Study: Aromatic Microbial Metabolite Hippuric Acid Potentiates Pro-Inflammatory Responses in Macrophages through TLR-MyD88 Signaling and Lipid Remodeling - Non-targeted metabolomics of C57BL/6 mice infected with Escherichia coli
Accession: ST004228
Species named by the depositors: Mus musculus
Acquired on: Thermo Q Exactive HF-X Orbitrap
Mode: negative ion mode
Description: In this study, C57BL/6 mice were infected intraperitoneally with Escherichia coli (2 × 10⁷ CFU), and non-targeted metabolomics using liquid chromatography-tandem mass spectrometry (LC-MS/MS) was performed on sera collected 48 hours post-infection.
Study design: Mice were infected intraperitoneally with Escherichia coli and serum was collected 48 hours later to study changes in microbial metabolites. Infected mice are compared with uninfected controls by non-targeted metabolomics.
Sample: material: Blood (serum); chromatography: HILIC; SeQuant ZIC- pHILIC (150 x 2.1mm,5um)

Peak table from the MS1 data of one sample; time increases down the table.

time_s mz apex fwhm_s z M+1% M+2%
1292 237.125 2.9e6 38 - - -
1292 172.958 7.5e5 24 - - -
1293 87.045 4.8e6 5 - - -
1293 112.986 2.9e6 14 - - -
1293 89.024 1.4e6 10 - - -
1295 166.994 9.5e5 21 - - -
1295 163.113 9.3e5 46 - - -
1296 121.029 5.2e6 8 - - -
1296 73.029 3.1e6 6 - - -
1296 237.124 3.0e6 49 - - -
1296 75.009 1.9e6 22 - - -
1296 116.928 1.3e6 8 - - -
1296 199.170 1.1e6 18 - - -
1297 115.040 9.8e5 23 - - -
1300 199.170 1.0e6 10 - - -
1301 76.970 4.8e5 24 - - -
1302 87.045 4.7e6 17 - - -
1302 93.001 9.4e5 16 - - -
1307 172.958 7.5e5 17 - - -
1311 73.029 3.2e6 14 - - -
1313 172.958 8.0e5 8 - - -
1316 112.986 2.8e6 6 - - -
1316 115.040 8.9e5 18 - - -
1316 163.113 8.6e5 13 - - -
1317 87.045 5.0e6 16 - - -
1317 219.175 4.3e6 303 - - -
1317 129.092 3.2e6 7 - - -
1317 73.029 3.1e6 6 - - -
1317 75.009 2.1e6 34 - - -
1317 89.024 1.5e6 18 - - -
1317 166.994 9.5e5 17 - - -
1317 93.001 9.2e5 7 - - -
1317 85.030 8.3e5 14 - - -
1318 121.029 5.1e6 8 - - -
1320 87.045 4.3e6 5 - - -
1320 129.092 3.3e6 10 - - -
1320 76.970 4.3e5 13 - - -
1321 199.170 1.0e6 11 - - -
1323 152.035 7.3e5 22 - - -
1324 112.986 2.7e6 8 - - -
1324 171.139 2.5e6 17 - - -
1324 84.009 1.6e6 30 - - -
1324 93.001 9.2e5 7 - - -
1325 73.030 3.1e6 11 - - -
1325 89.024 1.5e6 6 - - -
1325 227.202 1.5e6 39 - - -
1325 85.030 7.7e5 6 - - -
1327 76.970 4.1e5 10 - - -
1329 74.991 3.0e5 14 - - -
1331 73.029 3.1e6 8 - - -
1332 199.170 1.0e6 7 - - -
1332 85.029 7.7e5 7 - - -
1334 121.029 5.0e6 11 - - -
1335 255.233 3.1e6 5 - - -
1336 87.045 4.9e6 13 - - -
1336 116.928 1.2e6 17 - - -
1336 169.098 6.8e5 89 - - -
1338 89.024 1.5e6 6 - - -
1340 121.029 5.2e6 10 - - -
1340 129.092 3.2e6 18 - - -
1340 73.029 3.1e6 13 - - -
1340 112.986 2.9e6 22 - - -
1340 171.139 2.5e6 10 - - -
1341 84.009 1.5e6 13 - - -
1341 93.001 1.0e6 39 - - -
1341 85.029 8.1e5 11 - - -
1342 75.009 1.9e6 10 1 3 -
1342 199.170 1.0e6 18 - - -
1344 73.029 3.0e6 5 - - -
1345 129.092 3.2e6 9 - - -
1345 152.035 8.0e5 97 - - -
1349 84.009 1.7e6 7 - - -
1349 166.994 9.6e5 7 - - -
1350 73.029 3.2e6 9 - - -
1350 89.024 1.3e6 8 - - -
1350 172.958 9.2e5 80 - - -
1351 87.045 4.9e6 11 - - -
1351 112.986 2.9e6 14 - - -
1351 85.029 7.9e5 8 - - -
1352 121.029 5.0e6 19 - - -
1353 171.139 2.5e6 11 - - -
1353 75.009 1.9e6 15 - - -
1353 116.928 1.1e6 13 - - -
1353 76.970 4.5e5 10 - - -
1353 74.991 2.9e5 21 - - -
1354 199.170 1.0e6 19 - - -
1356 87.045 4.9e6 19 - - -
1356 89.024 1.4e6 8 - - -
1360 112.986 2.9e6 10 - - -
1362 73.029 3.2e6 22 - - -
1362 166.994 9.3e5 16 1 3 -
1367 129.092 3.3e6 18 - - -
1367 84.009 1.5e6 5 - - -
1367 116.928 1.0e6 19 - - -
1368 89.024 1.5e6 14 - - -
1369 112.986 2.8e6 10 - - -
1374 75.009 2.0e6 24 - - -
1374 166.994 9.1e5 7 - - -
1375 84.009 1.6e6 14 - - -
1375 76.970 4.3e5 13 - - -
1377 199.170 1.1e6 14 - - -
1378 87.045 4.8e6 11 - - -
1378 112.986 3.1e6 22 - - -
1380 89.024 1.5e6 8 - - -
1381 85.029 8.5e5 31 - - -
1383 129.092 3.4e6 22 - - -
1383 171.139 2.6e6 10 - - -
1383 158.127 6.0e5 57 - - -
1384 121.029 5.4e6 17 - - -
1384 87.045 5.0e6 11 - - -
1384 73.029 3.2e6 14 - - -
1385 105.056 5.7e5 180 - - -
1385 76.970 4.3e5 9 - - -
1386 84.009 1.5e6 6 - - -
1386 151.040 5.3e5 183 - - -
1389 169.098 8.2e5 56 - - -
1390 84.009 1.4e6 6 - - -
1391 171.139 2.6e6 13 - - -
1391 75.009 1.9e6 18 - - -
1391 166.994 9.4e5 35 - - -
1394 76.970 4.0e5 9 - - -
1396 87.045 4.7e6 5 - - -
1398 199.170 1.0e6 9 - - -
1399 115.040 9.8e5 82 - - -
1400 129.092 3.3e6 10 - - -
1401 73.029 3.2e6 13 - - -
1404 89.024 1.6e6 11 - - -
1404 84.009 1.5e6 11 - - -
1404 85.029 9.0e5 34 - - -
1405 73.029 3.2e6 5 - - -
1405 112.986 3.1e6 34 - - -
1405 171.139 2.7e6 23 - - -
1406 121.029 5.5e6 33 - - -
1406 129.092 3.5e6 9 - - -
1406 172.958 8.3e5 16 - - -
1407 199.170 1.1e6 18 - - -
1407 93.001 9.9e5 42 - - -
1407 74.991 3.6e5 26 - - -
1408 89.024 1.5e6 13 - - -
1415 93.001 8.8e5 7 - - -
1417 73.029 3.3e6 15 - - -
1417 76.970 4.6e5 14 - - -
1417 279.233 3.6e5 5 - - -
1420 87.045 4.9e6 10 - - -
1420 172.958 7.5e5 14 - - -
1420 74.991 2.8e5 8 - - -
1421 166.054 5.3e6 148 - - -
1421 73.029 3.1e6 9 - - -
1421 89.024 1.4e6 5 - - -
1424 129.092 3.5e6 13 - - -
1424 166.994 9.1e5 15 - - -
1424 116.928 8.8e5 8 - - -
1424 76.970 4.7e5 5 - - -
1425 166.054 5.4e6 5 - - -
1425 84.009 1.5e6 22 - - -
1425 115.040 8.9e5 14 - - -
1429 87.045 4.7e6 9 - - -
1429 112.986 3.2e6 19 - - -
1429 89.024 1.4e6 11 - - -
1430 171.139 2.9e6 16 - - -
1430 84.009 1.5e6 7 - - -
1431 129.092 3.4e6 7 - - -
1431 169.098 9.8e5 15 - - -
1431 85.030 9.3e5 16 - - -
1431 163.113 8.5e5 25 - - -
1432 75.009 1.8e6 9 - - -
1433 199.170 1.1e6 15 - - -
1433 172.958 7.7e5 7 - - -
1434 170.997 6.0e5 76 - - -
1435 76.970 4.9e5 25 - - -
1439 227.202 1.7e6 103 - - -
1439 199.170 1.2e6 3 - - -
1439 116.928 8.9e5 24 - - -
1439 203.111 1.4e5 7 - - -
1440 93.001 1.0e6 15 - - -
1441 122.033 4.3e5 489 - - -
1443 75.009 2.1e6 23 - - -
1443 84.009 1.5e6 24 - - -
1443 172.958 9.2e5 93 - - -
1445 121.029 5.5e6 18 - - -
1445 87.045 5.1e6 15 - - -
1445 171.139 2.9e6 16 - - -
1445 89.024 1.5e6 18 - - -
1445 199.170 1.1e6 15 - - -
1445 166.994 9.9e5 25 1 3 -
1445 169.098 9.5e5 26 - - -
1446 174.957 1.1e5 6 - - -
1448 87.045 4.8e6 5 - - -
1448 85.029 9.2e5 21 - - -
1449 279.233 5.2e5 5 - - -
1451 121.029 5.6e6 11 - - -
1451 87.045 5.1e6 14 - - -
1451 129.092 3.7e6 21 - - -
1451 199.170 1.1e6 13 - - -
1451 93.001 1.0e6 8 - - -
1451 115.040 9.4e5 8 - - -
1456 85.030 8.1e5 7 - - -
1459 129.092 3.4e6 6 - - -
1461 73.029 3.3e6 18 - - -
1461 112.986 3.2e6 14 - - -
1461 171.139 2.8e6 8 - - -
1461 116.928 7.7e5 9 - - -
1462 163.113 9.1e5 50 - - -
1462 96.960 1.1e5 8 - - -
1463 199.170 1.1e6 5 - - -
1464 75.009 2.0e6 13 - - -
1464 166.994 8.6e5 13 - - -
1464 85.029 8.5e5 8 - - -
1467 170.997 7.0e5 26 - - -
1470 129.092 3.4e6 10 - - -
1470 112.986 3.1e6 9 - - -
1471 171.139 3.3e6 13 - - -
1471 169.098 9.2e5 9 - - -
1471 170.997 7.7e5 7 - - -
1472 87.045 4.9e6 6 - - -
1475 129.092 3.6e6 7 - - -
1475 89.024 1.6e6 13 - - -
1475 85.029 9.2e5 9 - - -
1475 166.994 8.0e5 11 - - -
1475 76.970 5.2e5 16 - - -
1476 87.045 5.0e6 9 - - -
1476 237.125 3.1e6 195 - - -
1476 199.170 1.3e6 18 - - -
1476 169.098 1.0e6 11 - - -
1476 115.040 9.8e5 41 - - -
1479 73.029 3.2e6 16 - - -
1480 71.014 1.7e5 331 - - -
1481 121.029 5.5e6 9 - - -
1481 89.024 1.5e6 7 - - -
1481 84.009 1.5e6 22 - - -
1484 227.202 1.8e6 62 - - -
1484 170.997 7.8e5 14 1 4 -
1484 76.970 5.0e5 10 - - -
1487 73.029 3.4e6 7 - - -
1487 166.994 8.0e5 6 - - -
1488 129.092 3.4e6 16 - - -
1488 199.170 1.2e6 8 - - -
1488 169.098 9.8e5 5 - - -
1488 85.029 9.4e5 34 - - -
1488 94.038 5.3e5 352 - - -
1489 75.009 2.0e6 17 - - -
1491 158.127 6.7e5 19 1 5 -
1496 89.024 1.5e6 8 - - -
1496 76.970 4.9e5 7 - - -
1498 112.986 3.3e6 30 - - -
1498 129.092 3.3e6 7 - - -
1498 171.139 3.0e6 25 - - -
1498 199.170 1.3e6 10 - - -
1499 87.045 5.0e6 20 - - -
1499 170.997 8.2e5 13 - - -
1500 84.009 1.5e6 19 - - -
1500 76.970 4.8e5 7 - - -
1504 115.040 9.4e5 27 - - -
1505 87.045 4.7e6 5 - - -
1505 255.233 3.9e6 201 - - -
1505 129.092 3.3e6 6 - - -
1505 112.986 3.2e6 8 - - -
1505 171.139 2.8e6 8 - - -
1505 166.994 8.9e5 8 - - -
1505 170.997 7.7e5 5 - - -
1507 227.202 1.8e6 43 - - -
1510 166.994 8.7e5 8 - - -
1510 170.997 8.3e5 8 1 5 -
1511 94.038 5.2e5 32 - - -
1513 84.009 1.5e6 13 - - -
1513 199.170 1.2e6 16 - - -
1513 166.051 2.8e5 8 - - -
1514 93.001 1.2e6 65 - - -
1514 163.113 8.8e5 20 - - -
1514 152.035 8.1e5 91 - - -
1515 171.139 2.9e6 10 - - -
1516 73.029 3.3e6 30 - - -
1517 87.045 5.0e6 11 - - -
1517 170.997 8.0e5 7 - - -
1519 129.092 3.4e6 17 - - -
1519 94.982 1.8e5 13 - - -
1520 87.045 4.5e6 6 - - -
1522 171.139 2.9e6 7 - - -
1523 166.051 3.1e5 14 - - -
1525 166.994 8.2e5 8 - - -
1527 85.029 9.2e5 24 - - -
1527 170.997 8.4e5 9 - - -
1528 112.986 3.3e6 15 - - -
1529 129.092 3.2e6 7 - - -
1529 171.139 3.0e6 5 - - -
1531 199.170 1.3e6 36 - - -
1531 115.040 9.7e5 23 - - -
1531 152.035 7.4e5 14 - - -
1532 87.045 4.8e6 11 - - -
1532 93.001 1.0e6 22 - - -
1533 163.113 9.2e5 9 - - -
1535 112.986 3.2e6 7 - - -
1537 121.029 5.4e6 15 - - -
1537 73.029 3.2e6 11 - - -
1538 76.970 5.6e5 38 - - -
1540 112.986 3.1e6 5 - - -
1540 75.009 2.1e6 41 - - -
1543 129.092 3.3e6 14 - - -
1544 87.045 5.0e6 23 - - -
1544 171.139 3.1e6 7 - - -
1545 85.030 9.4e5 7 - - -
1545 170.997 8.6e5 25 - - -
1546 163.113 8.9e5 16 - - -
1547 76.970 5.2e5 14 - - -
1550 121.029 5.4e6 9 - - -
1552 85.030 8.8e5 6 - - -
